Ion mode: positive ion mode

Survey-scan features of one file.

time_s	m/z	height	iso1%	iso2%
944	540.539	5.0e1	-	-
944	692.698	3.6e1	-	-
944	577.550	3.3e1	-	-
944	676.671	3.3e1	-	-
944	682.623	2.8e1	-	-
944	927.254	2.2e1	-	-
944	687.656	2.2e1	-	-
944	592.578	8.4e1	-	-
944	243.886	4.7e1	-	-
944	560.518	4.0e1	-	-
944	663.655	3.1e1	-	-
944	498.503	3.0e1	-	-
944	528.551	2.6e1	-	-
944	673.638	2.1e1	-	-
944	584.607	2.0e1	-	-
945	648.637	6.4e1	-	-
945	670.613	2.8e1	-	-
945	597.609	2.5e1	-	-
945	514.534	2.0e1	-	-
945	632.601	6.4e1	-	-
945	573.404	4.1e1	-	-
945	553.545	3.9e1	-	-
945	589.551	3.4e1	-	-
945	688.678	2.9e1	-	-
945	705.696	1.9e1	-	-
946	590.566	6.8e1	-	-
946	690.678	4.9e1	-	-
946	674.644	4.6e1	-	-
946	485.344	4.2e1	-	-
946	589.536	3.7e1	-	-
946	977.558	3.6e1	-	-
946	651.655	3.0e1	-	-
946	656.615	2.6e1	-	-
946	643.602	2.4e1	-	-
946	527.538	2.2e1	-	-
946	484.481	2.1e1	-	-
946	536.512	7.3e1	-	-
946	522.503	5.5e1	-	-
946	406.327	5.1e1	-	-
946	630.590	4.6e1	-	-
946	551.528	4.1e1	-	-
946	617.568	3.9e1	-	-
946	649.630	3.4e1	-	-
946	186.981	3.3e1	-	-
946	686.645	3.1e1	-	-
946	687.640	2.7e1	-	-
946	629.580	2.7e1	-	-
946	556.576	2.6e1	-	-
946	509.486	2.6e1	-	-
946	482.458	2.6e1	-	-
946	337.277	2.1e1	-	-
947	354.190	8.4e1	-	-
947	563.524	4.5e1	-	-
947	520.486	4.1e1	-	-
947	356.184	3.4e1	-	-
947	665.673	3.0e1	-	-
947	494.472	2.7e1	-	-
947	633.426	2.4e1	-	-
947	673.651	2.3e1	-	-
947	604.581	7.2e1	-	-
947	634.613	6.5e1	65	-
947	618.591	6.4e1	-	-
947	574.530	5.3e1	-	-
947	616.581	5.2e1	-	-
947	553.554	4.2e1	-	-
947	413.262	3.7e1	-	-
947	731.427	3.6e1	-	-
947	570.590	3.2e1	-	-
947	927.234	3.2e1	-	-
947	677.667	2.3e1	-	-
947	1167.690	2.2e1	55	-
947	529.247	2.2e1	-	-
948	636.632	6.3e1	58	-
948	623.617	4.9e1	-	-
948	635.637	4.3e1	-	-
948	577.541	3.9e1	-	-
948	572.511	2.9e1	-	-
948	684.638	2.5e1	-	-
948	544.488	2.4e1	-	-
948	559.503	2.3e1	-	-
948	715.185	2.0e1	-	-
948	618.600	6.2e1	-	-
948	593.575	5.2e1	-	-
948	510.495	4.0e1	-	-
948	512.508	3.6e1	-	-
948	656.604	3.3e1	-	-
948	694.677	3.0e1	-	-
948	575.526	2.8e1	-	-
948	471.328	2.3e1	-	-
949	529.367	5.2e1	-	-
949	560.511	4.9e1	-	-
949	605.582	4.8e1	-	-
949	579.565	4.4e1	-	-
949	617.581	4.2e1	-	-
949	611.627	2.3e1	-	-
949	716.700	2.3e1	-	-
949	576.544	7.6e1	-	-
949	646.627	5.8e1	-	-
949	660.638	4.8e1	66	-
950	536.516	5.8e1	52	-
950	621.612	3.8e1	-	-
950	523.499	2.8e1	-	-
950	632.611	6.2e1	-	-
950	556.579	3.8e1	-	-
950	518.466	2.9e1	-	-
950	570.576	2.6e1	-	-
950	514.526	2.3e1	-	-
951	610.627	5.9e1	-	-
951	563.535	4.5e1	-	-
951	588.546	4.1e1	-	-
951	976.559	3.2e1	-	-
951	706.716	3.1e1	-	-
951	427.299	2.6e1	-	-
951	661.658	2.4e1	-	-
951	732.704	2.2e1	-	-
951	596.606	6.1e1	-	-
951	602.557	5.9e1	-	-
951	534.501	4.5e1	-	-
951	145.952	2.7e1	-	-
951	273.168	2.5e1	-	-
952	600.418	7.4e1	-	-
952	646.616	5.7e1	-	-
952	496.489	3.7e1	-	-
952	186.981	3.1e1	-	-
952	615.559	2.2e1	-	-
952	617.418	8.4e1	46	-
952	554.561	7.6e1	-	-
952	588.539	5.9e1	62	-
952	678.686	4.2e1	-	-
952	551.537	3.6e1	-	-
952	618.414	3.2e1	-	-
953	664.664	5.8e1	-	-
953	339.178	4.3e1	-	-
953	642.591	4.3e1	-	-
953	507.262	3.0e1	-	-
953	528.542	2.5e1	-	-
953	559.495	2.1e1	-	-
953	380.209	8.9e1	-	-
953	562.535	6.1e1	-	-
953	382.202	4.8e1	-	-
953	658.623	3.9e1	-	-
953	413.270	3.8e1	-	-
953	586.530	3.3e1	-	-
953	649.640	3.2e1	-	-
953	589.536	3.2e1	-	-
953	612.643	2.6e1	-	-
953	689.649	2.4e1	-	-
953	675.633	2.4e1	-	-
953	649.403	2.0e1	-	-
954	576.540	8.0e1	-	-
954	608.601	7.4e1	53	-
954	574.539	4.8e1	-	-
954	815.521	4.6e1	-	-
954	633.607	4.3e1	-	-
954	737.488	4.3e1	-	-
954	146.983	2.9e1	-	-
954	827.486	2.9e1	-	-
954	283.258	2.5e1	-	-
954	584.417	2.2e1	-	-
954	564.545	8.3e1	-	-
954	508.492	3.8e1	-	-
954	656.615	3.0e1	-	-
954	509.491	2.5e1	-	-
954	514.532	2.2e1	-	-
955	538.525	7.4e1	-	-
955	494.466	2.3e1	-	-
955	712.680	2.2e1	-	-
955	567.564	5.4e1	-	-
955	630.591	5.1e1	-	-
955	526.529	4.7e1	-	-
955	688.660	3.9e1	-	-
955	600.553	3.4e1	-	-
955	694.702	3.2e1	-	-
955	651.653	3.2e1	-	-
955	482.468	2.8e1	-	-
955	653.663	2.2e1	-	-
956	441.311	8.1e1	-	-
956	623.620	4.7e1	-	-
956	542.552	3.6e1	-	-
956	684.646	3.3e1	-	-
956	583.590	2.8e1	-	-
956	734.734	2.0e1	-	-
956	715.194	2.0e1	-	-
956	594.593	9.2e1	-	-
956	512.517	4.9e1	-	-
956	574.525	4.4e1	-	-
956	649.647	3.1e1	-	-
956	787.455	2.6e1	54	-
956	699.652	2.3e1	-	-
956	464.386	2.2e1	-	-
956	808.548	2.1e1	-	-
957	578.561	9.1e1	-	-
957	634.626	7.0e1	-	-
957	636.635	6.8e1	-	-
957	560.518	4.7e1	56	-
957	567.570	4.5e1	-	-
957	565.546	4.3e1	-	-
957	773.516	3.8e1	-	-
957	546.503	3.3e1	-	-
957	586.536	3.3e1	-	-
